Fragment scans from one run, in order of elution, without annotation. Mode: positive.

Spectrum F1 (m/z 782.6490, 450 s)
	[184.073]=433
	[198.089]=45
	[262.253]=98
	[341.305]=94
	[584.577]=35
	[602.585]=156
	[627.533]=1000
	[641.560]=128
	[723.497]=33
	[764.634]=361
	[780.076]=23

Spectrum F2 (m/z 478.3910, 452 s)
	[88.113]=1000
	[225.128]=23
	[337.265]=66
	[478.388]=829

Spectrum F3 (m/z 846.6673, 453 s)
	[184.073]=117
	[661.608]=23
	[788.612]=1000
	[846.662]=223

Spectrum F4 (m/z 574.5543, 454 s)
	[250.248]=53
	[262.254]=722
	[280.267]=264
	[299.250]=72
	[299.263]=115
	[300.261]=122
	[301.260]=151
	[313.269]=44
	[313.283]=44
	[314.279]=129
	[315.278]=272
	[537.496]=77
	[538.491]=39
	[539.486]=1000
	[544.537]=87
	[556.551]=117
	[557.508]=39
	[559.490]=79
	[574.547]=752

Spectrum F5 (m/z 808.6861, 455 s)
	[184.073]=631
	[185.077]=145
	[186.077]=80
	[198.089]=37
	[603.535]=21
	[623.514]=19
	[625.513]=59
	[625.573]=65
	[628.604]=21
	[653.553]=50
	[749.534]=186
	[790.663]=25
	[806.005]=22
	[808.678]=1000

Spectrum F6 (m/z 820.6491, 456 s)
	[184.073]=594
	[623.613]=37
	[640.619]=28
	[641.624]=85
	[658.620]=25
	[679.563]=44
	[762.597]=1000
	[803.676]=106

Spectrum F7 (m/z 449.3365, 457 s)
	[59.063]=400
	[331.238]=43
	[419.327]=81
	[449.340]=1000

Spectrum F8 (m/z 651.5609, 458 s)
	[59.063]=165
	[171.118]=25
	[184.075]=20
	[265.261]=47
	[311.239]=43
	[601.523]=36
	[633.564]=37
	[634.566]=73
	[651.566]=1000

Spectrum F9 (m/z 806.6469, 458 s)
	[125.000]=27
	[184.073]=1000
	[185.076]=105
	[198.090]=33
	[417.336]=21

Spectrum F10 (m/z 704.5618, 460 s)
	[184.073]=155
	[185.077]=25
	[239.235]=9
	[257.245]=8
	[294.315]=15
	[307.299]=16
	[313.273]=246
	[340.295]=7
	[341.307]=55
	[364.260]=23
	[392.290]=147
	[436.283]=12
	[466.321]=10
	[563.541]=100
	[686.537]=11
	[686.565]=9
	[702.317]=7
	[704.566]=1000

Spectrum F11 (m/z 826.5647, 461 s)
	[162.960]=30
	[184.073]=536
	[185.076]=49
	[198.090]=97
	[264.271]=101
	[282.278]=23
	[605.555]=20
	[616.607]=33
	[627.551]=32
	[628.603]=287
	[630.601]=30
	[630.619]=25
	[643.593]=62
	[646.608]=394
	[664.603]=24
	[664.630]=34
	[685.546]=28
	[685.606]=31
	[767.478]=44
	[767.521]=118
	[767.574]=32
	[783.502]=28
	[783.535]=55
	[808.660]=1000
	[815.623]=26
	[824.065]=22
	[826.554]=410

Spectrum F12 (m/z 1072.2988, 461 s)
	[281.047]=125
	[341.016]=92
	[355.069]=391
	[355.093]=47
	[371.102]=407
	[429.093]=90
	[445.131]=79
	[777.531]=312
	[836.636]=72
	[1037.251]=40
	[1037.287]=120
	[1072.295]=1000

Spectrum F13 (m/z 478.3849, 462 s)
	[88.082]=48
	[88.114]=1000
	[393.246]=29
	[478.391]=725

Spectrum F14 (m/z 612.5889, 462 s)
	[264.270]=29
	[265.255]=18
	[282.278]=60
	[300.289]=36
	[313.272]=332
	[315.280]=17
	[318.299]=26
	[337.274]=15
	[338.280]=19
	[339.288]=363
	[576.569]=37
	[577.515]=735
	[594.580]=372
	[595.526]=32
	[612.585]=1000

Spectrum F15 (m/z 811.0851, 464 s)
	[124.997]=24
	[146.984]=21
	[184.073]=1000
	[185.073]=41
	[587.585]=24
	[626.578]=81
	[627.513]=38
	[627.587]=404
	[628.580]=54
	[670.583]=22
	[750.571]=47
	[751.575]=684
	[752.582]=95
	[776.588]=23
	[787.666]=34
	[787.692]=25
	[792.669]=76
	[793.679]=27

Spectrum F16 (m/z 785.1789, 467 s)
	[184.073]=1000
	[264.268]=258
	[265.272]=118
	[574.602]=54
	[575.576]=67
	[586.588]=122
	[587.578]=46
	[587.600]=149
	[604.606]=328
	[605.600]=441
	[623.612]=35
	[760.561]=38
	[766.647]=590
	[767.653]=997
	[783.103]=39
	[783.172]=97

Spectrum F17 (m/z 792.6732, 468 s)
	[184.073]=1000
	[185.076]=76
	[186.077]=91
	[187.082]=29
	[387.290]=41
	[607.563]=34
	[651.532]=416
	[734.565]=304
	[790.047]=39
	[790.126]=26
	[792.677]=887

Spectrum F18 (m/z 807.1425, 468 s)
	[184.073]=430
	[185.076]=50
	[198.088]=20
	[364.363]=22
	[393.300]=17
	[415.318]=35
	[416.324]=26
	[586.591]=58
	[587.590]=22
	[604.610]=50
	[605.603]=48
	[665.587]=63
	[666.593]=90
	[740.518]=16
	[748.626]=84
	[749.617]=57
	[766.538]=30
	[777.593]=58
	[778.100]=18
	[804.564]=20
	[807.139]=1000

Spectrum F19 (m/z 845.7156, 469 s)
	[184.073]=210
	[787.666]=1000
	[845.712]=282

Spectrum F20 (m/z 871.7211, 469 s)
	[184.074]=151
	[813.680]=1000
	[871.734]=165

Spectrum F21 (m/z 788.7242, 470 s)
	[86.098]=27
	[125.000]=80
	[184.073]=1000
	[185.076]=399
	[770.659]=205
	[786.151]=104

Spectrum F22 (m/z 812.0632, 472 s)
	[125.000]=24
	[184.073]=1000
	[185.076]=47
	[264.269]=145
	[265.271]=101
	[612.607]=23
	[613.608]=95
	[615.630]=24
	[626.580]=51
	[627.533]=168
	[627.587]=47
	[628.589]=161
	[629.589]=21
	[630.616]=70
	[631.620]=340
	[649.630]=51
	[652.596]=55
	[653.599]=32
	[670.584]=36
	[671.589]=41
	[750.569]=65
	[751.580]=80
	[752.585]=283
	[753.575]=39
	[776.589]=66
	[777.589]=55
	[787.666]=196
	[788.672]=170
	[793.671]=788
	[794.675]=111
	[809.039]=21
	[809.648]=283

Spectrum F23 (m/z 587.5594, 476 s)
	[313.273]=161
	[314.277]=193
	[552.505]=1000
	[570.521]=31

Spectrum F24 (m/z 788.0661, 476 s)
	[125.000]=33
	[184.073]=1000
	[769.656]=36

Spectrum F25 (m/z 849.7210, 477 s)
	[184.073]=724
	[185.077]=44
	[651.627]=45
	[666.625]=25
	[667.648]=54
	[668.643]=76
	[669.654]=237
	[685.655]=126
	[686.658]=177
	[687.659]=444
	[708.600]=329
	[748.612]=25
	[762.598]=32
	[790.628]=101
	[791.633]=1000
	[831.696]=23
	[846.959]=25

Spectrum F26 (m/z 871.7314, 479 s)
	[184.073]=178
	[813.682]=1000
	[871.731]=161

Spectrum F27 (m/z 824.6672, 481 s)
	[184.073]=89
	[397.368]=94
	[641.601]=48
	[683.596]=1000
	[765.596]=87
	[776.591]=39
	[813.683]=123
	[814.686]=32

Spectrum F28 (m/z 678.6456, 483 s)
	[59.063]=107
	[109.102]=8
	[123.117]=8
	[135.118]=10
	[161.132]=11
	[163.150]=8
	[164.148]=9
	[181.086]=12
	[184.074]=8
	[197.081]=130
	[198.085]=77
	[199.084]=25
	[205.085]=14
	[223.097]=11
	[231.099]=11
	[237.110]=10
	[258.236]=8
	[262.254]=11
	[264.134]=11
	[272.160]=9
	[319.195]=9
	[332.198]=12
	[379.284]=10
	[381.307]=12
	[465.427]=9
	[469.322]=13
	[511.362]=8
	[580.540]=8
	[601.521]=11
	[602.590]=36
	[605.464]=12
	[620.587]=12
	[629.475]=21
	[643.508]=43
	[661.509]=263
	[678.649]=1000

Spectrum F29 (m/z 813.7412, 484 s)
	[86.098]=33
	[125.000]=99
	[166.063]=21
	[184.073]=1000
	[184.857]=49
	[184.962]=59
	[185.066]=25
	[185.168]=44
	[612.604]=22
	[736.594]=23
	[795.669]=285
	[811.084]=137

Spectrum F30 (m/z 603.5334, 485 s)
	[95.087]=6
	[123.116]=11
	[135.116]=7
	[245.227]=8
	[250.256]=25
	[251.257]=19
	[262.252]=229
	[263.256]=177
	[265.242]=5
	[280.267]=26
	[281.266]=29
	[287.235]=8
	[328.292]=6
	[340.354]=8
	[341.302]=10
	[341.360]=7
	[573.581]=22
	[585.577]=57
	[585.615]=5
	[601.593]=9
	[601.656]=9
	[603.538]=1000

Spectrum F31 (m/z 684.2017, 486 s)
	[73.049]=8
	[147.065]=14
	[207.031]=23
	[221.084]=42
	[266.999]=21
	[281.050]=37
	[295.102]=6
	[324.985]=8
	[341.017]=167
	[355.071]=106
	[400.984]=28
	[415.034]=6
	[429.088]=268
	[445.122]=11
	[475.002]=7
	[489.059]=10
	[563.059]=6
	[684.198]=1000

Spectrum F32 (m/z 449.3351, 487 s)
	[59.063]=416
	[59.073]=77
	[162.950]=28
	[320.183]=58
	[410.340]=66
	[419.799]=89
	[420.307]=67
	[420.323]=111
	[449.335]=1000

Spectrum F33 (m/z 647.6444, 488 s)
	[250.253]=21
	[262.253]=237
	[263.254]=192
	[280.261]=33
	[281.265]=27
	[599.587]=23
	[611.593]=122
	[612.547]=21
	[629.604]=1000
	[630.553]=61

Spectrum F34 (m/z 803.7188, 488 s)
	[125.000]=35
	[184.073]=1000
	[185.076]=369
	[186.078]=139
	[785.679]=92
	[801.123]=43

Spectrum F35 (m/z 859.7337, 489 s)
	[184.073]=168
	[801.680]=1000
	[859.729]=236

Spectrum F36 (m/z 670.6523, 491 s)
	[264.269]=63
	[265.252]=23
	[282.279]=166
	[300.290]=61
	[370.367]=25
	[616.603]=41
	[634.611]=190
	[652.622]=1000

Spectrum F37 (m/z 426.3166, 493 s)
	[100.112]=8
	[100.119]=16
	[118.924]=44
	[162.944]=135
	[184.084]=49
	[262.249]=39
	[417.296]=49
	[417.313]=178
	[417.345]=33
	[426.321]=1000

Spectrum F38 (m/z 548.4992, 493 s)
	[107.052]=279
	[149.060]=416
	[163.114]=79
	[167.069]=176
	[205.120]=47
	[219.174]=27
	[419.351]=1000
	[419.386]=22
	[468.379]=46
	[475.410]=985
	[513.346]=24
	[531.473]=175
	[548.502]=941

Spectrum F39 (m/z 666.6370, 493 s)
	[95.085]=10
	[121.101]=8
	[264.270]=28
	[273.250]=8
	[282.282]=39
	[289.255]=28
	[290.256]=25
	[291.264]=17
	[300.283]=8
	[300.297]=19
	[311.295]=40
	[318.310]=16
	[341.305]=76
	[342.309]=149
	[343.310]=77
	[345.279]=7
	[363.292]=53
	[364.293]=135
	[365.297]=100
	[369.325]=12
	[393.299]=7
	[551.503]=15
	[575.492]=18
	[629.544]=9
	[630.546]=10
	[630.610]=44
	[631.554]=292
	[648.625]=354
	[649.564]=156
	[649.623]=8
	[664.501]=17
	[666.632]=1000

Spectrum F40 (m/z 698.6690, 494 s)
	[59.064]=37
	[161.100]=8
	[282.283]=35
	[282.306]=11
	[293.229]=22
	[300.290]=17
	[311.297]=42
	[312.303]=11
	[398.404]=19
	[440.412]=20
	[644.638]=16
	[662.651]=25
	[662.685]=25
	[663.739]=8
	[680.607]=25
	[680.651]=381
	[680.705]=41
	[681.571]=83
	[698.666]=1000

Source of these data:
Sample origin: Mus musculus
Study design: Lipidomics of plasma, kidney, sciatic nerve and retina from control (db/m) and diabetic (db/db) mice. The study compares diabetic with control animals within each tissue to look at microvascular complications.
Sample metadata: enos background: +/+; genotype: db/db; material: kidney; health: diabetic
Title: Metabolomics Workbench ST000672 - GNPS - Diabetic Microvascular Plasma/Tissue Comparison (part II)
